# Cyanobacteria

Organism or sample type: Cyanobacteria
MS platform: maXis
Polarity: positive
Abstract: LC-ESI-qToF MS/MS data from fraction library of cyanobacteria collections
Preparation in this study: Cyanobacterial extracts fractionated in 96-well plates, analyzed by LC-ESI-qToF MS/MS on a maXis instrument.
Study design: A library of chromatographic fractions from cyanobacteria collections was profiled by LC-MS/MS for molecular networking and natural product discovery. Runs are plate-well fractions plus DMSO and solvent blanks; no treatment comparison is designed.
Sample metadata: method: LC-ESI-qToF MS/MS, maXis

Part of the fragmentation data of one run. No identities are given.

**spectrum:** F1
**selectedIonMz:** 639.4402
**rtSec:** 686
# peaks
283.264	100
637.426	54
569.311	48
636.446	40
150.134	37
607.851	35
311.302	34
508.938	34
331.174	33
271.242	32
330.211	32
430.900	32
266.969	32
599.832	32
339.283	31
632.426	31
289.283	30
301.118	30
320.133	30
409.208	30
443.146	30
517.371	30
227.950	30
261.133	30
299.125	30
362.928	30
398.297	30
524.478	30

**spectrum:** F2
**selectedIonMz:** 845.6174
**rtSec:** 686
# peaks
843.611	100
561.301	95
827.560	95
778.566	76
841.640	76
428.282	75
565.242	75
526.336	73
842.583	73
776.561	72
589.401	69
503.362	64
133.107	60
841.854	57
777.564	56
341.314	55
843.505	55
592.351	52
647.491	52
217.105	50
228.127	50
364.192	50
433.275	47
508.319	46
522.593	46
585.442	46
673.441	46
375.105	45

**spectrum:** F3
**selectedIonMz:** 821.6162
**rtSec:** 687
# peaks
819.555	100
818.546	45
817.540	25
523.327	16
524.327	13
819.665	12
537.297	12
583.347	10
497.308	10
699.448	10
519.297	9
819.460	9
520.562	8
385.184	8
436.263	7
511.392	7
695.432	7
819.194	7
376.247	7
471.205	7
185.043	7
315.116	7
569.387	7
321.106	7
437.281	7
476.989	7
792.926	7
401.975	7

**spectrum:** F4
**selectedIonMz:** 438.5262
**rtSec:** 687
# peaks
436.241	100
242.291	86
390.234	86
214.254	84
149.024	82
324.344	82
232.979	69
397.429	69
434.096	69
371.168	67

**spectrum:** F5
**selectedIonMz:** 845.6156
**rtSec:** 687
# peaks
561.308	100
525.341	95
841.577	57
843.567	54
441.303	50
842.580	48
843.502	48
565.255	44
562.300	42
745.512	41
843.656	39
522.589	38
239.133	37
445.118	35
179.146	35
464.423	34
587.393	33
497.318	33
572.273	33
841.722	33
329.287	32
438.522	32
359.031	31
618.518	30
151.152	29
373.327	29
784.650	29
342.314	28

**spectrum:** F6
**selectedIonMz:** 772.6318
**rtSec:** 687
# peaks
227.201	100
498.896	19
228.205	16
769.918	15
577.454	13
147.082	13
247.207	12
770.507	10
425.315	10
592.783	9
163.109	9
538.889	9
769.601	9
177.059	9
291.241	9
325.201	9
736.996	9
233.164	9
362.910	9
770.649	9
141.069	8
129.129	8
480.546	8
97.103	8
226.954	8
248.221	8
514.393	8
769.417	8

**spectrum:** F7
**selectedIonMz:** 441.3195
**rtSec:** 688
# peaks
439.342	100
438.338	79
316.236	37
303.213	36
271.184	36
371.245	35
370.203	33
373.673	33
439.437	33
360.334	30
397.379	30
257.197	28
371.291	28
274.155	27
362.044	27
258.165	26
399.349	23

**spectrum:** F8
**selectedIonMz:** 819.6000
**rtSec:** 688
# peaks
817.725	100
816.698	54
815.717	44
227.251	28
815.848	19
816.849	19
497.421	18
817.830	18
469.360	15
569.576	13
537.419	12
231.212	10
313.352	10
251.188	10
815.985	10
509.712	10
815.795	10
172.161	10
649.283	10
699.649	9
184.108	9
185.097	9
233.235	9
800.733	9
97.049	9
344.315	9
393.994	9
547.604	9

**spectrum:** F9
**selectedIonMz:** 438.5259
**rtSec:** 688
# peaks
111.107	100
371.237	98
436.522	80
406.820	77
217.154	72
371.399	69
410.964	69
165.053	68
111.937	65
301.210	63
436.393	63
379.372	62
436.310	62
395.449	55
427.000	54
301.042	52

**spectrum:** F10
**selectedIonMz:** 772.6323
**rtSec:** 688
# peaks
227.252	100
228.258	20
227.005	19
769.753	18
247.261	14
691.591	14
159.000	14
271.214	13
770.724	11
770.097	10
353.305	10
291.292	10
545.539	10
673.701	9
154.119	9
230.206	9
431.002	8
656.682	8
703.547	8
200.997	8
126.136	8
517.446	8
240.298	8
394.184	8
482.933	8
571.568	8
593.681	8
609.637	8

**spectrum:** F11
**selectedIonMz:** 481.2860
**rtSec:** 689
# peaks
441.395	100
479.406	46
256.324	32
442.400	30
145.028	28
141.162	28
182.236	27
426.852	27
433.419	25
478.383	25
256.247	25
479.356	25
227.265	24
435.330	24
315.226	24
343.208	24
307.259	23
279.216	23
440.293	23
187.836	22
479.559	20
479.472	19
125.160	19
189.137	19
364.410	19

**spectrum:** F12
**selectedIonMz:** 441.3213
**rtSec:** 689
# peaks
439.340	100
371.242	80
438.338	65
438.286	33
351.295	31
200.149	28
270.823	27
340.224	26
257.155	25
230.199	24
313.273	24
232.997	23
394.388	22
409.347	22
243.964	22
376.328	22
424.441	22
293.021	20
171.005	20
259.935	20
292.045	20
253.248	19
273.122	19
299.223	19
253.213	19
269.133	19
363.335	19

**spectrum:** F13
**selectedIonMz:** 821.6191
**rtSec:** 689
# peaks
819.741	100
817.725	50
818.718	43
402.459	26
537.422	24
699.610	24
158.995	23
818.777	21
482.106	19
523.441	18
760.497	18
379.991	17
817.816	17
405.215	17
583.485	17
261.246	17
497.420	17
819.611	17
379.309	16
783.804	16
165.126	16
362.330	16
376.323	16
391.375	16
525.474	16
149.028	15
207.034	15
372.188	15

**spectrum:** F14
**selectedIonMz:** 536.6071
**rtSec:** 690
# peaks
266.020	100
469.437	51
495.652	48
284.356	42
327.264	36
521.636	36
285.306	36
422.291	35
533.477	33
175.192	31
520.630	31
507.431	29
256.320	29
289.195	29
465.315	28
455.911	27
520.582	27
453.888	27
404.358	26
273.858	26
534.501	26
183.139	25
216.140	25
426.033	25
533.403	24
409.279	24
130.017	23
492.680	23

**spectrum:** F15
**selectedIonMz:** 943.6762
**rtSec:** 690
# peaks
522.710	100
523.713	75
639.549	63
243.998	61
266.018	59
565.414	41
831.688	39
227.000	37
508.678	35
939.896	31
833.663	31
540.358	30
494.675	29
832.679	29
495.669	26
561.190	26
608.629	25
646.177	25
879.709	25
304.315	24
523.487	23
243.150	22
385.238	22
670.546	22
485.502	22
510.497	22
873.035	22
173.121	21

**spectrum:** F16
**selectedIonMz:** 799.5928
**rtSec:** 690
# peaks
515.403	100
797.684	75
797.728	59
547.448	59
525.452	52
372.395	47
499.022	45
159.000	44
796.723	44
244.150	40
685.552	38
181.200	37
261.127	36
441.474	36
227.002	35
285.266	35
317.326	34
748.783	34
729.657	34
618.690	32
736.724	32
797.834	32
773.697	32
493.382	31
663.562	31
290.204	31
321.930	30
503.467	30

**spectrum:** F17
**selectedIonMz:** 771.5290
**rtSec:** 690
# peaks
227.253	100
227.002	65
499.014	57
769.762	34
769.697	31
159.001	28
567.039	28
431.009	26
768.806	26
655.742	25
307.276	24
447.440	22
228.260	22
495.551	21
769.876	21
160.152	21
378.228	21
709.664	21
768.734	20
769.587	20
346.322	20
635.017	20
229.276	20
341.337	20
609.527	20
273.219	19
291.300	19
301.264	19

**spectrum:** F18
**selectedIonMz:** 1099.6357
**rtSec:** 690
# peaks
963.815	100
964.825	32
659.513	13
363.002	11
227.005	10
966.830	9
253.127	8
1081.372	7
923.746	7
967.798	7
345.230	6
354.004	6
450.429	6
1030.210	6
1054.810	6
419.006	6
489.281	6
633.578	6
764.745	6
1097.812	6
1097.909	6
151.183	6
491.162	6
965.380	6
589.570	6
666.626	6
170.142	5
529.391	5

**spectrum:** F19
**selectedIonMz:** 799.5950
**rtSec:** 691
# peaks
797.556	100
525.339	94
515.281	89
226.953	78
797.659	69
516.287	65
795.539	65
498.899	64
452.310	54
136.109	49
434.314	43
430.916	42
566.914	40
184.085	39
320.873	38
566.881	36
498.993	35
520.433	35
548.321	35
618.514	34
362.928	33
370.287	33
708.881	33
662.541	32
744.749	32
634.878	31
325.218	31
373.076	31

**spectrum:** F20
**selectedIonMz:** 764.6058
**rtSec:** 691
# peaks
761.443	100
122.100	87
247.174	87
116.063	84
422.900	84
573.361	79
107.967	76
244.208	76
749.562	76
173.125	75
565.375	75
762.560	75
305.278	74
368.234	74
437.234	72
659.365	71
109.107	69
173.081	69
299.197	68
762.511	68
321.019	66
493.144	66
519.335	66
287.201	65
291.218	65
367.269	65
404.903	65
166.119	63

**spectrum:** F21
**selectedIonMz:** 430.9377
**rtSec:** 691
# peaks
226.952	100
429.313	38
158.966	18
428.289	13
149.021	13
362.923	12
429.374	12
294.943	12
144.102	10
429.166	9
191.107	9
411.367	8
415.244	8
311.293	8
428.244	8
403.100	8
228.951	8
317.212	8
389.180	8
362.954	7
163.066	7
189.170	7
428.458	7
383.198	7
391.318	7
383.233	7
410.391	7
357.230	7

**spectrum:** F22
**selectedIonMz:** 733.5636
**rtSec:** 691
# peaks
226.949	100
455.142	53
406.230	52
430.915	52
731.556	51
381.191	50
730.446	48
165.030	47
250.170	46
150.131	45
329.087	44
396.341	44
399.206	44
641.508	44
731.476	44
367.311	43
588.491	43
137.089	42
226.980	42
257.100	42
445.263	42
537.239	42
207.139	41
261.184	41
594.516	41
730.566	41
731.624	41
181.127	40

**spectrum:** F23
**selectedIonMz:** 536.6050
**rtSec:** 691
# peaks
284.295	100
265.965	52
284.328	49
533.372	39
458.969	38
472.366	37
354.302	36
226.950	35
532.917	35
284.257	34
464.541	34
520.501	34
505.285	33
201.158	32
470.444	32
495.838	32
507.317	32
270.322	31
534.598	31
330.851	30
434.098	30
466.288	30
506.421	30
268.951	29
272.796	29
298.279	29
403.072	29
285.334	28

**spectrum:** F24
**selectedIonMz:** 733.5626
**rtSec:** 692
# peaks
430.916	100
729.465	92
566.896	90
731.431	80
728.461	75
532.506	73
731.590	73
465.259	69
494.565	69
730.576	69
505.391	68
429.993	64
729.580	62
498.909	56
362.927	55
730.463	53
703.802	53
155.069	52
698.492	52
158.989	50
699.991	49
724.587	49
219.174	48
729.544	48
697.960	47
226.955	47
479.774	46
454.318	44

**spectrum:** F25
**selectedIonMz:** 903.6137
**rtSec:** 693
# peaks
901.592	100
899.595	71
900.606	53
226.952	37
773.513	36
575.264	29
770.837	28
765.565	27
789.461	24
839.517	23
764.573	22
835.545	18
661.290	18
430.908	17
576.269	17
702.860	16
787.464	15
662.302	14
205.163	13
565.247	13
133.089	13
623.294	13
675.363	13
243.947	12
899.733	12
208.095	12
342.019	12
281.062	12

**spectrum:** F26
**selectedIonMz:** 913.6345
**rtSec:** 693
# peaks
849.546	100
494.567	90
773.519	43
909.659	35
495.571	35
850.558	32
845.564	31
226.954	31
774.522	31
537.933	30
522.599	28
632.335	28
639.285	26
785.643	25
552.264	24
686.393	23
485.346	20
911.724	20
440.149	19
864.234	19
910.551	19
538.223	19
355.091	18
372.164	18
259.076	18
285.237	18
851.544	18
347.100	18

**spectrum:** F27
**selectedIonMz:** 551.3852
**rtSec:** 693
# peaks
312.282	100
549.380	94
94.069	83
171.074	82
200.107	81
481.267	81
385.231	75
131.165	74
531.559	73
232.135	71
262.253	65
296.335	64
518.349	64
548.581	64
130.158	62
169.048	62
243.941	60
503.236	60
548.460	60
417.152	57
489.467	57
175.056	56
299.350	56
422.443	56
549.493	56
254.285	55
301.139	53
320.336	53

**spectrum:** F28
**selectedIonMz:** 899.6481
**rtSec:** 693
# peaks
789.466	100
787.474	78
790.468	78
547.269	49
494.558	45
661.311	43
789.567	43
676.364	42
897.671	41
625.301	40
583.254	38
765.569	36
788.487	36
595.381	34
364.188	34
484.261	34
675.335	34
606.292	32
171.085	32
469.290	32
727.488	32
624.260	31
133.086	31
358.251	29
437.248	29
551.456	29
299.078	29
466.535	29

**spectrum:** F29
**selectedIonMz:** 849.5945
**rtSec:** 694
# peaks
545.310	100
546.312	37
361.275	7
547.316	6
784.597	6
847.584	5
846.583	5
133.100	5
105.075	5
362.278	5
523.324	5
287.235	4
243.088	4
687.502	4
804.640	4
524.342	4
192.144	4
299.246	3
363.280	3
145.104	3
203.178	3
603.493	3
845.519	3
169.027	3
298.225	3
785.575	3
204.183	3
227.959	3

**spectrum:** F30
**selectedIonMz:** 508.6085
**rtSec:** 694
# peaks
506.572	100
256.298	80
156.082	58
140.085	52
189.160	52
489.542	52
409.152	51
347.175	48
441.297	48
506.459	48
171.118	47
233.073	47
214.110	46
414.235	45
256.266	44
284.337	43
439.147	43
466.543	43
488.455	43
129.987	42
257.264	42
490.502	42
261.185	41
172.117	40
398.846	40
257.075	39
311.207	39
453.786	39

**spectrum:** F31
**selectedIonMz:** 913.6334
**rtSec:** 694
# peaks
849.549	100
774.517	54
850.557	41
773.521	36
776.529	21
911.613	16
910.556	14
871.525	14
851.540	12
545.316	11
494.566	11
522.590	11
685.376	10
777.499	10
546.312	9
686.379	9
752.536	9
296.184	8
637.269	8
909.571	8
318.221	8
589.275	8
281.072	8
846.574	8
200.972	7
372.182	7
845.578	7
333.139	7

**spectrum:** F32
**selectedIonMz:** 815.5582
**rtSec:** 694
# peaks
812.542	100
813.439	99
813.562	89
813.504	80
366.241	78
150.130	77
505.389	69
351.198	65
700.480	64
375.258	58
546.160	58
797.701	58
566.888	56
231.206	55
369.351	55
746.702	55
184.077	53
369.149	53
515.872	53
434.278	52
573.520	52
574.416	52
678.480	52
812.609	52
813.259	52
231.227	51
282.290	51
301.225	51

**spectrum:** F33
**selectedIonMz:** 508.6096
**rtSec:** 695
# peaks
474.552	100
437.229	95
439.149	88
441.297	88
441.759	86
506.524	85
426.298	82
428.359	82
233.130	80
434.110	77
256.295	75
277.221	75
311.322	75
271.319	74
505.525	72
371.157	71
191.113	69
469.818	69
459.225	68
381.182	66
264.280	65
471.108	65
491.276	63
506.370	63
133.104	62
155.071	62
232.975	62
251.143	62

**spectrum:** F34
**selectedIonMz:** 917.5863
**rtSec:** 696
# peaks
849.546	100
850.548	60
913.576	32
915.591	26
851.545	23
914.585	22
545.312	17
546.307	9
685.380	9
852.550	9
871.533	7
494.563	7
917.583	7
591.255	7
784.611	7
226.956	7
913.747	6
638.297	6
872.539	6
495.563	6
362.925	6
232.165	6
145.055	5
377.273	5
522.595	5
503.237	5
523.356	5
847.585	5

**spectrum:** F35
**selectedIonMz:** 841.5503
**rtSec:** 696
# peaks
773.516	100
774.518	42
469.276	17
775.520	16
838.614	10
470.281	9
566.884	9
361.274	7
362.284	7
226.952	7
837.557	7
839.480	7
139.151	7
561.300	6
158.964	6
603.529	6
771.485	6
795.483	6
838.576	5
294.941	5
811.701	5
545.309	5
839.557	5
702.862	5
131.087	5
121.106	4
193.101	4
105.075	4

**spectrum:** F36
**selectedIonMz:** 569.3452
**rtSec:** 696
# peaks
226.949	100
158.961	78
362.928	49
521.586	37
226.877	32
207.136	31
391.109	29
241.083	29
520.573	28
551.463	28
532.834	27
249.135	27
227.952	26
284.258	26
93.069	25
254.287	25
301.134	25
503.322	25
220.128	25
437.222	24
510.584	24
529.285	24
499.891	23
566.473	23
136.116	23
159.975	23
265.958	23
363.927	22

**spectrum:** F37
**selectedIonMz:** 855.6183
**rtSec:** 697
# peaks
743.445	100
551.347	74
441.295	44
851.552	44
853.605	42
631.318	33
784.586	32
243.933	31
744.458	29
490.315	27
721.646	25
543.311	25
853.651	24
552.358	24
135.118	23
785.602	23
852.570	23
362.934	22
541.296	22
718.589	22
647.509	21
615.511	21
315.118	20
397.280	20
433.344	20
654.861	20
731.531	20
737.436	19

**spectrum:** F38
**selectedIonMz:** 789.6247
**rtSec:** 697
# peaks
787.595	100
787.556	98
787.471	94
719.600	76
785.536	76
122.098	75
786.671	74
511.439	69
226.952	68
718.607	67
165.097	66
263.087	63
289.201	60
726.916	60
207.188	59
424.226	59
498.901	59
667.334	59
441.387	57
785.592	56
246.102	55
725.918	55
756.523	55
226.015	54
298.268	54
234.993	53
449.298	52
515.479	52

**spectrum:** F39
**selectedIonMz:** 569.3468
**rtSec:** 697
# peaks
226.952	100
362.925	72
294.936	38
554.518	37
158.965	29
537.571	27
430.917	26
352.283	23
95.090	23
122.098	23
567.315	22
224.013	20
243.114	20
144.932	19
227.955	19
283.325	19
533.868	19
137.131	19
364.931	19
443.229	19
149.021	18
439.204	18
344.122	18
159.980	17
371.230	17
473.486	17
566.616	17
397.221	17

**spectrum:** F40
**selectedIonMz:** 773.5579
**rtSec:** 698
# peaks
771.487	100
226.950	50
430.911	44
158.965	37
545.310	32
469.278	28
285.249	22
470.272	19
769.437	19
494.559	19
313.267	18
338.213	17
487.329	17
571.316	17
770.476	17
469.924	16
546.312	16
127.041	16
523.334	16
671.639	16
690.012	16
492.288	15
237.115	15
319.240	15
727.536	15
566.887	15
133.105	14
446.331	14

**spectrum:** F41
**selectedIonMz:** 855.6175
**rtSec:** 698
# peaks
743.445	100
631.323	54
441.295	48
551.353	40
632.328	38
744.458	38
226.952	38
853.556	30
852.552	27
489.313	26
787.579	25
784.426	25
552.352	24
442.303	24
853.737	23
226.923	22
150.127	21
852.597	21
283.267	21
522.588	20
571.425	20
719.572	19
835.597	19
613.319	19
122.103	18
606.379	18
722.452	18
315.140	18

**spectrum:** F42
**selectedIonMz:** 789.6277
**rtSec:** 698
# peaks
226.951	100
158.966	92
787.592	90
787.634	68
242.925	62
405.833	58
620.528	58
785.571	58
284.279	57
718.608	54
262.153	51
375.251	51
757.505	51
786.587	51
631.345	49
719.373	49
228.204	48
786.647	48
176.149	47
251.156	47
363.309	47
701.032	47
721.012	47
353.244	46
430.851	46
693.424	46
756.470	46
770.865	46

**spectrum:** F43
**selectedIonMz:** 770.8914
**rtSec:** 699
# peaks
158.966	100
226.952	80
430.914	50
634.869	49
498.899	39
545.313	33
227.949	27
469.279	26
768.546	26
566.899	25
768.602	23
275.198	22
144.086	21
108.078	21
248.173	21
362.930	21
766.544	21
767.518	19
271.208	19
342.236	19
252.805	18
543.405	17
733.563	17
219.170	17
252.868	17
335.194	17
365.257	17
239.184	16

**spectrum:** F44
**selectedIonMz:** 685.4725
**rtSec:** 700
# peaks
683.431	100
617.511	13
226.946	9
158.968	9
683.748	8
681.423	8
682.378	8
239.252	8
621.538	8
379.913	7
379.250	7
683.350	7
155.063	7
564.429	7
683.518	7
185.131	7
618.553	7
683.567	7
552.355	7
682.853	7
379.281	6
306.161	6
322.886	6
298.285	6
320.267	6
641.689	6
233.230	6
260.881	6

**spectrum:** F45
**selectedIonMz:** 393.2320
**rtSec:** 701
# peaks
158.965	100
226.952	65
229.071	59
389.275	50
309.100	47
390.332	43
391.217	43
325.075	41
303.144	40
390.174	38
391.689	35
391.250	34

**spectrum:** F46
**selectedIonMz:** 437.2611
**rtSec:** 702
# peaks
435.293	100
186.221	89
371.188	86
434.286	86
334.233	78
158.963	77
187.056	72
208.146	72
410.210	72
435.252	72
374.268	68
383.163	68
235.915	66
172.116	65
373.165	65
434.407	65
223.168	63
322.862	63
435.217	63
179.213	62
311.298	62
435.404	60
301.974	58
329.246	55
393.321	55
400.285	54
405.324	54
252.873	46

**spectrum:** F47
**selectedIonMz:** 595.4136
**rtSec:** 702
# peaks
264.270	100
526.286	84
226.949	79
592.398	72
593.297	50
525.289	49
134.082	48
592.646	48
120.988	46
303.144	44
174.103	43
283.284	42
107.086	41
550.592	40
319.218	39
538.587	39
509.275	39
592.547	39
337.281	38
349.179	37
361.035	37
510.559	37
254.294	36
294.286	36
307.113	36
457.846	36
577.562	36
184.890	35

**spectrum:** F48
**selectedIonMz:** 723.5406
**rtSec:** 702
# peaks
685.434	100
469.275	86
441.248	44
226.944	41
441.292	37
357.207	35
686.437	35
226.964	31
720.502	31
720.554	31
643.612	27
345.109	27
291.983	26
303.168	25
275.075	25
420.877	25
445.330	25
721.499	25
704.972	24
720.641	24
352.900	24
489.347	24
189.105	23
191.143	23
307.225	23
468.168	23
708.500	23
465.327	23

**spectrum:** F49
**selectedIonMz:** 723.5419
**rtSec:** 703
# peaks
685.437	100
686.439	64
469.281	54
721.572	40
720.581	36
721.516	36
495.288	34
470.269	30
341.209	28
188.118	28
195.144	26
720.820	25
721.468	25
704.480	24
586.473	24
720.443	24
591.497	23
719.582	22
387.161	22
423.260	22
90.979	22
572.246	22
226.955	21
276.996	21
215.182	21
439.220	21
611.091	20
158.958	20

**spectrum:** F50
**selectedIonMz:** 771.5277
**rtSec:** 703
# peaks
430.906	100
362.925	89
498.901	79
226.952	65
158.965	60
634.872	38
769.551	38
469.268	34
566.884	33
431.926	29
571.252	26
265.965	25
282.269	25
108.083	23
505.441	23
569.451	23
125.111	23
551.509	23
223.177	22
681.377	21
769.615	21
232.981	21
355.239	21
139.969	20
702.871	20
733.949	20
404.391	20
499.909	20

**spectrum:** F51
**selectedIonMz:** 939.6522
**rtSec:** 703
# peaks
522.600	100
430.918	86
226.954	71
683.354	62
494.562	49
524.608	41
936.643	39
362.924	31
480.404	31
684.351	31
158.970	30
777.543	30
479.306	29
873.677	29
473.296	28
567.244	28
617.299	28
713.561	28
266.978	28
917.489	28
175.034	27
876.510	27
935.591	27
103.036	27
159.116	27
533.275	27
540.264	27
937.635	27
